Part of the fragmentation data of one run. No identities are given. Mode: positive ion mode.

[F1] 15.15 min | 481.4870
72.0498,2 88.0799,26 212.2461,1
240.2406,100 241.2432,12 242.2563,31
243.2592,4 252.2411,2 254.2610,2

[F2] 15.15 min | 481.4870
72.0481,2 88.0803,31 89.0825,1
212.2433,2 224.2433,1 240.2404,100
241.2429,15 242.2571,33 243.2595,5
252.2395,1

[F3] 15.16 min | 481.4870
72.0467,2 88.0802,28 89.0836,1
212.2472,2 240.2405,100 241.2438,16
242.2561,35 243.2603,5 252.2406,2

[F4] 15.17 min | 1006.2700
1004.2684,4 1006.2697,100

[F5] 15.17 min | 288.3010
70.0688,55 88.0267,4 88.0795,100
88.1041,4 98.0996,4 99.9538,7
102.0931,9 106.0903,97 128.0578,6
148.0843,6 149.0894,4 270.2805,6
271.2951,6 288.3020,65

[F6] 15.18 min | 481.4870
72.0481,1 88.0800,31 212.2433,2
240.2406,100 241.2433,12 242.2559,33
243.2591,5 252.2415,3

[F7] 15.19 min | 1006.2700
1004.2727,2 1006.2706,100

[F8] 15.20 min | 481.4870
72.0486,1 88.0798,32 212.2427,2
240.2404,100 241.2440,16 242.2558,34
243.2614,3 252.2413,2 254.2537,1

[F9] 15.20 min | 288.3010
70.0691,43 88.0803,100 89.0790,6
97.0703,6 102.0957,8 105.0803,6
106.0906,78 107.0927,7 124.0835,6
150.0861,5 222.0077,14 245.0027,5
248.9901,8 288.2990,74

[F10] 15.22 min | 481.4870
72.0495,1 88.0799,26 212.2453,2
240.2403,100 241.2433,14 242.2562,30
243.2606,4 252.2398,2

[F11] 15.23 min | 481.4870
72.0483,3 88.0801,32 212.2463,2
224.2469,1 240.2402,100 241.2446,13
242.2560,35 243.2591,3 252.2403,2

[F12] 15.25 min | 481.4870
72.0485,1 88.0797,32 212.2460,2
240.2407,100 241.2446,12 242.2560,32
243.2603,4 252.2433,2 254.2605,2

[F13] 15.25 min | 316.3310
62.0654,8 74.0663,6 76.9535,7
82.0761,7 88.0819,100 106.0919,49
115.0648,6 153.0783,7 168.9950,7
236.1124,14 276.1592,10 298.3246,10
299.3199,11 316.3323,57

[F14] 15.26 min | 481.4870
72.0496,2 88.0801,27 89.0839,1
212.2437,2 224.2463,1 240.2408,100
241.2438,14 242.2560,33 243.2586,3
252.2416,2 254.2572,1

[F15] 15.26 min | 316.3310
70.0689,29 72.0747,7 85.1071,13
86.0666,13 88.0811,100 91.0604,13
102.0972,30 106.0926,88 213.1060,10
215.0129,13 232.1208,18 267.0611,9
298.3286,16 316.3264,35

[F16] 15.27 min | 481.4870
72.0483,1 88.0800,29 89.0831,1
212.2462,2 240.2404,100 241.2442,14
242.2560,30 243.2610,3 252.2398,1

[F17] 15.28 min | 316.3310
70.0691,19 71.0926,7 77.0402,8
86.0634,6 88.0804,85 95.0894,15
98.9666,10 102.0960,11 105.0780,7
106.0893,100 254.2934,11 298.3203,12
299.3261,12 316.3301,78

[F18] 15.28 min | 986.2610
281.0613,1 283.0604,1 284.0576,1
291.2405,1 292.2421,1 347.2736,1
677.4989,2 986.2604,100

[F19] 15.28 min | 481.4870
72.0475,2 88.0801,28 89.0816,1
212.2445,3 240.2404,100 241.2440,12
242.2561,30 243.2583,4 252.2418,2

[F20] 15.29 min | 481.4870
72.0486,2 88.0802,25 212.2462,2
240.2407,100 241.2444,14 242.2549,33
243.2600,4 252.2344,1 252.2540,1
254.2587,1

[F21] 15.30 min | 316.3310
69.0772,5 70.0693,36 88.0790,100
100.0274,5 102.0938,8 106.0897,44
126.9712,5 127.0602,15 144.0817,4
193.0915,5 213.1218,7 223.1058,5
297.3059,7 298.3138,21

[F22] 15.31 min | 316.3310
67.0563,7 70.0692,14 71.0879,6
84.0865,6 85.1081,6 88.0797,77
102.0893,7 106.0908,100 107.0942,15
123.0873,8 237.1277,7 298.3155,26
299.3264,9 316.3333,58

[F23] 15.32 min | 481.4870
72.0482,1 88.0801,26 89.0830,2
212.2434,2 240.2404,100 241.2450,15
242.2559,35 243.2576,5 252.2396,3

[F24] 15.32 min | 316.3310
70.0703,36 71.0887,9 85.1029,17
88.0802,100 102.0926,8 106.0912,53
120.0858,8 171.0917,6 213.1165,8
224.1330,6 236.1157,6 237.1206,5
300.3019,10 316.3295,41

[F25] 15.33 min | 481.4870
72.0492,2 88.0797,26 212.2453,3
240.2408,100 241.2444,12 242.2558,33
243.2598,3 252.2421,3

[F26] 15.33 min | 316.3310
70.0694,37 71.0898,8 85.0423,6
88.0795,75 102.0937,24 106.0918,100
156.0870,6 189.1442,6 213.1282,7
217.9627,5 262.1177,5 298.3205,8
302.0806,5 316.3291,94

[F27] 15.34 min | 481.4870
70.0681,1 72.0478,2 88.0800,25
127.0914,1 212.2458,2 240.2409,100
241.2450,11 242.2567,31 243.2605,4
252.2444,3 254.2562,1

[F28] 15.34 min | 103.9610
65.0407,30 67.0600,30 77.0377,29
78.0387,54 78.0468,38 91.0611,31
92.0477,31 92.0590,59 93.0544,40
93.0617,100

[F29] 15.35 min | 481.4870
72.0494,1 88.0799,31 98.0645,1
212.2457,2 240.2403,100 241.2430,14
242.2549,26 243.2605,4 252.2378,2
254.2518,1 318.0294,2

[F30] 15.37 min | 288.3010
58.0780,3 70.0701,56 71.0923,7
85.1062,7 88.0804,100 102.0967,7
106.0907,76 110.0762,4 151.0309,5
222.9436,12 250.0070,3 252.9550,7
270.2877,5 288.3009,31

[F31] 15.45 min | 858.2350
856.2350,3 858.2299,100

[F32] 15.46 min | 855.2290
855.2297,100

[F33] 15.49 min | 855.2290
151.1035,1 472.2906,1 509.6729,1
855.2289,100

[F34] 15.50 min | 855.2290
269.0063,1 274.0152,1 417.6907,1
585.5283,1 855.2280,100

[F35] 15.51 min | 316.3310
70.0691,10 85.1063,8 88.0800,100
102.0944,22 104.0678,4 106.0916,51
107.0948,8 129.0730,5 162.1105,4
201.0714,4 216.1933,5 282.1160,5
298.3225,19 316.3291,45

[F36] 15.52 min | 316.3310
70.0699,16 88.0800,72 102.0916,5
102.1030,10 106.0906,54 126.9556,11
254.2917,6 261.1220,5 271.1342,7
272.3034,7 276.1282,7 298.3203,13
299.3344,6 316.3330,100

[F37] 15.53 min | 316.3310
70.0697,100 85.1065,16 88.0792,98
89.0890,7 102.0908,7 106.0916,86
155.0591,8 195.1029,12 213.1358,8
238.1048,18 246.1238,10 272.3094,14
298.3180,15 316.3319,61

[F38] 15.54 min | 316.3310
70.0700,27 71.0876,14 78.0465,6
79.0613,5 88.0806,65 89.0766,15
102.0964,14 106.0895,81 117.0077,7
125.0718,6 218.1082,6 238.1052,9
298.3283,29 316.3265,100

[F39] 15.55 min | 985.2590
147.0699,1 149.0536,1 207.0398,1
221.0931,1 269.0019,1 281.0608,1
282.0597,1 283.0533,1 291.2398,1
343.0308,1 357.0789,1 512.0429,1
677.4901,1 985.2603,100

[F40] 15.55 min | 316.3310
70.0693,18 71.0925,4 78.0329,6
79.0583,5 83.0671,8 88.0807,100
98.9592,14 102.0929,19 106.0917,54
124.0862,7 145.0676,6 204.1838,6
238.1133,6 316.3318,37

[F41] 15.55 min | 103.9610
60.0825,31 63.0230,23 65.0463,17
77.0402,100 78.0398,17 79.0606,18
81.0734,25 92.0528,64 93.0547,17
93.0616,18

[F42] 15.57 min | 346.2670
109.0137,5 121.0160,1 136.0265,3
148.0270,2 149.0353,47 150.0395,10
151.0332,2 162.0430,26 163.0470,3
164.0352,1 176.0600,2 232.1237,1
246.1414,1 346.2672,100

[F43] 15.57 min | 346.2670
109.0151,5 117.0643,2 124.0266,1
136.0264,2 148.0280,2 149.0350,48
150.0408,12 151.0339,3 162.0431,27
163.0463,4 164.0388,1 176.0609,2
268.0720,1 346.2676,100

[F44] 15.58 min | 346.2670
106.0660,1 109.0147,4 117.0615,2
136.0270,3 148.0259,3 149.0351,48
150.0406,10 151.0330,2 162.0431,27
163.0503,2 164.0404,1 176.0627,1
211.0189,1 346.2670,100

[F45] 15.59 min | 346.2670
109.0145,5 117.0604,2 136.0276,2
148.0271,2 149.0351,47 150.0414,10
151.0307,2 162.0431,25 163.0491,3
176.0579,1 204.0921,1 210.0179,1
268.0731,1 346.2671,100

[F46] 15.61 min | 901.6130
299.2728,1 347.1035,2 363.0967,1
365.1134,1 405.1466,5 406.1573,1
631.3496,1 645.3634,51 646.3661,13
647.3654,1 659.3806,23 660.3829,5
739.5450,1 901.6104,100

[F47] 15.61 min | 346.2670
109.0157,5 117.0618,1 136.0260,2
148.0288,3 149.0353,44 150.0415,11
151.0322,2 162.0431,21 163.0448,2
164.0396,2 176.0633,2 204.0889,1
268.0689,1 346.2675,100

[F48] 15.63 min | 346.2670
109.0152,5 117.0608,2 136.0252,3
148.0276,2 149.0351,48 150.0414,11
151.0311,1 151.0465,1 162.0434,25
163.0499,4 168.9903,1 176.0576,2
268.0667,2 346.2668,100

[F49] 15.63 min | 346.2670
109.0164,5 136.0240,3 148.0241,2
149.0346,40 150.0412,11 162.0427,27
163.0502,4 168.9906,1 176.0604,2
204.0887,2 210.0200,1 211.0115,2
274.1580,1 346.2668,100

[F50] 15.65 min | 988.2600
986.2523,2 986.7590,1 988.2552,100

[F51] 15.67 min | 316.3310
70.0702,41 71.0883,10 83.0909,6
85.1051,18 86.1082,10 88.0807,100
91.0613,6 102.1013,21 106.0926,86
108.0474,6 120.0919,7 165.0501,9
298.3252,10 316.3323,73

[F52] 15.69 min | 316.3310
70.0687,10 88.0808,100 89.0786,22
91.0530,12 106.0927,70 121.9167,4
124.0332,5 124.9732,10 159.0956,6
179.0770,6 212.1011,4 255.2778,4
298.3251,14 316.3284,54

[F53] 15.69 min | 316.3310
57.0729,9 70.0686,81 71.0898,17
88.0830,46 89.0813,7 97.9624,25
102.0952,30 106.0908,81 107.0973,17
169.0871,7 213.1228,17 298.3247,11
304.1461,9 316.3316,100

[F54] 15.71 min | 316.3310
70.0699,37 88.0801,100 89.0864,16
100.0783,7 102.0978,15 106.0921,62
119.0588,12 162.0583,9 188.1337,7
235.1158,9 237.1252,8 298.3248,26
299.3141,12 316.3297,65

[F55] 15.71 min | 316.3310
68.0510,7 70.0688,48 85.1075,5
88.0782,100 89.0761,5 89.0887,6
106.0920,71 109.1084,5 212.1046,8
213.1129,7 272.2361,5 272.2974,5
302.1473,22 316.3357,36

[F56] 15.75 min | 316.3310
70.0678,58 86.1104,8 88.0790,100
102.0970,10 106.0906,66 122.1072,5
136.1062,5 174.1361,6 251.1542,7
262.1291,5 272.3038,9 298.3167,32
301.1682,6 316.3313,46

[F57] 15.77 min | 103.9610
65.0424,67 66.0493,25 77.0460,59
81.0719,21 89.0436,19 91.0581,100
92.0553,81 93.0625,67

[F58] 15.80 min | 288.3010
60.0445,5 68.0564,5 70.0680,55
71.0888,8 88.0795,100 102.0964,22
106.0914,86 192.9913,6 203.0073,9
222.9480,6 226.2544,19 248.9930,11
254.9414,5 270.2841,13

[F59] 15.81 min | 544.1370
543.1345,100 544.1349,63

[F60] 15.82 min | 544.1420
543.1348,100 543.2099,1 544.1353,63

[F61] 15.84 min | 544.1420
543.1362,100 543.2020,1 544.1362,63

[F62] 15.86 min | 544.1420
543.1345,100 543.2050,1 544.1349,61

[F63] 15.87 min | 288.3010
69.0720,8 70.0700,33 85.1063,14
86.0649,9 88.0800,100 102.0963,26
106.0908,86 192.9851,6 248.9950,6
249.9994,6 250.9791,7 270.2821,16
271.2827,13 288.3018,36

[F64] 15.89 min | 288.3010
68.0515,9 70.0705,39 71.0918,9
85.0352,8 87.0462,13 88.0809,83
102.0963,20 106.0919,100 179.0060,12
205.0289,7 244.2679,7 248.9962,15
270.2807,15 288.2993,66

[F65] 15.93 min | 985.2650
221.0889,1 281.0602,1 282.0634,1
283.0584,1 985.2594,100

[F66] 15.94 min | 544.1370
283.2747,2 544.1329,100

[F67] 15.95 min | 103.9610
65.0418,54 77.0421,100 80.0518,33
92.0551,84 93.0630,54

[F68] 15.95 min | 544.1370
173.0402,2 328.9798,1 341.2671,1
362.0324,1 544.1353,100

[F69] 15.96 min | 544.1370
319.2248,1 410.3970,1 420.2073,1
490.6586,1 544.1342,100

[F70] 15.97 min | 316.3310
70.0698,33 71.0945,11 88.0782,100
93.0716,5 99.1212,4 102.0975,7
103.0970,7 106.0885,37 190.0913,8
236.1137,6 278.1465,4 297.3003,5
298.3237,11 316.3293,33

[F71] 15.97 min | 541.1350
281.0806,1 541.1357,100

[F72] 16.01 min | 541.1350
202.0684,1 268.1331,1 541.1366,100

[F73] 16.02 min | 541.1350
132.0060,1 194.0689,1 242.2603,1
270.2841,1 328.9609,1 329.0260,1
332.3064,1 357.2378,1 406.3037,1
436.1280,1 497.3575,1 541.1367,100

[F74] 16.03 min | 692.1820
690.1761,2 692.1761,100

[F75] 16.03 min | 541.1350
102.0960,1 134.0042,1 143.9981,1
200.0552,1 202.0616,1 216.0527,1
266.1395,1 280.1308,1 331.1319,1
336.1815,1 373.2377,1 422.4543,1
428.1591,1 541.1359,100

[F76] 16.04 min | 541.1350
132.0057,1 134.0109,1 135.1288,2
149.0656,1 200.0543,1 268.1089,1
268.1250,1 298.3231,1 299.3272,1
385.3114,1 403.1138,1 495.4741,1
497.4712,1 541.1349,100

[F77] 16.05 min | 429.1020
73.0519,57 83.0886,16 95.0904,12
147.0717,100 148.0729,15 149.0489,59
151.0460,11 207.0358,12 324.9949,26
325.9938,9 327.0048,16 341.0306,37
343.0204,11 358.9912,12

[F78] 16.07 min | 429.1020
73.0516,67 109.1069,16 147.0715,100
148.0780,19 149.0507,64 207.0387,44
211.0066,11 294.9263,14 319.3175,9
324.9979,48 325.9975,22 326.9857,19
341.0273,29 387.3500,8

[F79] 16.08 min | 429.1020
73.0512,73 95.0896,19 147.0707,100
148.0729,10 149.0517,65 191.0107,8
207.0391,28 306.9760,10 311.2984,8
324.9969,52 325.9976,13 326.9963,26
327.9936,10 341.0295,40

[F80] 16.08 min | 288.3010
70.0698,31 71.0879,5 81.0417,5
85.1063,12 88.0802,100 106.0907,99
108.0566,7 166.1046,5 179.9172,8
189.0739,5 227.2625,5 244.2649,5
270.2859,12 288.2979,69

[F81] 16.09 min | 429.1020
73.0503,55 74.0510,9 97.1016,10
135.1266,8 139.9673,8 147.0715,100
149.0525,35 191.0093,8 207.0401,26
325.0012,43 325.9996,20 326.9863,12
341.0285,16 343.0306,7

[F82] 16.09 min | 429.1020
73.0509,61 95.0903,10 131.0388,5
147.0710,100 148.0697,5 149.0495,36
150.0517,16 207.0321,11 207.0495,6
209.0317,10 324.9951,42 325.9981,26
327.9998,9 341.0241,30

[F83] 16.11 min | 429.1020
73.0495,58 74.0561,9 131.0451,7
147.0704,100 149.0512,31 150.0454,6
175.8459,6 207.0314,4 207.0470,8
225.0479,6 324.9965,33 326.0142,6
341.0309,18 343.0222,4

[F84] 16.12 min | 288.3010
70.0684,44 71.0725,5 88.0799,100
93.0744,4 102.0949,11 106.0912,70
222.9464,6 244.2749,7 249.0017,7
250.9766,11 252.9615,8 270.2814,10
270.3057,5 288.3000,45

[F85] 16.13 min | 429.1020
73.0510,65 74.0500,10 88.0762,12
147.0706,100 148.0726,12 149.0518,68
150.0486,9 191.0020,7 207.0415,13
324.9990,50 325.9925,10 326.9965,8
341.0278,14 342.0290,7

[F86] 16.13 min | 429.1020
73.0493,38 81.0727,9 95.0867,5
121.1074,7 131.0345,5 147.0716,100
149.0517,37 192.9982,5 207.0365,29
225.0506,8 324.9969,41 326.0027,10
326.9906,5 341.0313,15

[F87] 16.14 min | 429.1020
73.0510,59 74.0521,10 131.0378,14
147.0710,100 148.0696,6 149.0503,56
150.0541,8 191.0090,9 207.0400,17
324.9905,32 325.9904,15 341.0338,17
342.0317,13 343.0336,6

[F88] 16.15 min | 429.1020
73.0505,33 81.0755,7 147.0715,100
148.0724,23 149.0539,35 149.0739,6
150.0486,21 191.0085,7 207.0385,6
225.0546,7 324.9995,31 325.9981,15
326.9910,12 341.0284,30

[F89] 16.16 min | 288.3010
70.0699,26 71.0881,5 83.0894,4
88.0799,100 89.0862,4 102.0892,4
102.1023,10 106.0903,62 149.0878,6
250.9772,7 267.0072,6 270.2917,5
272.2950,5 288.2973,29

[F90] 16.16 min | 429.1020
73.0514,92 91.0548,8 109.1065,6
147.0710,100 148.0728,14 149.0507,58
149.0721,12 207.0391,34 324.9943,64
326.9924,19 328.0036,6 341.0311,30
342.0282,6 343.0327,10

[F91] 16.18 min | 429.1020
73.0492,65 147.0716,100 148.0709,16
149.0520,81 150.0483,11 151.0480,15
207.0434,42 208.0443,14 311.3080,9
324.9962,58 325.9981,35 326.9950,15
341.0254,12 342.0317,9
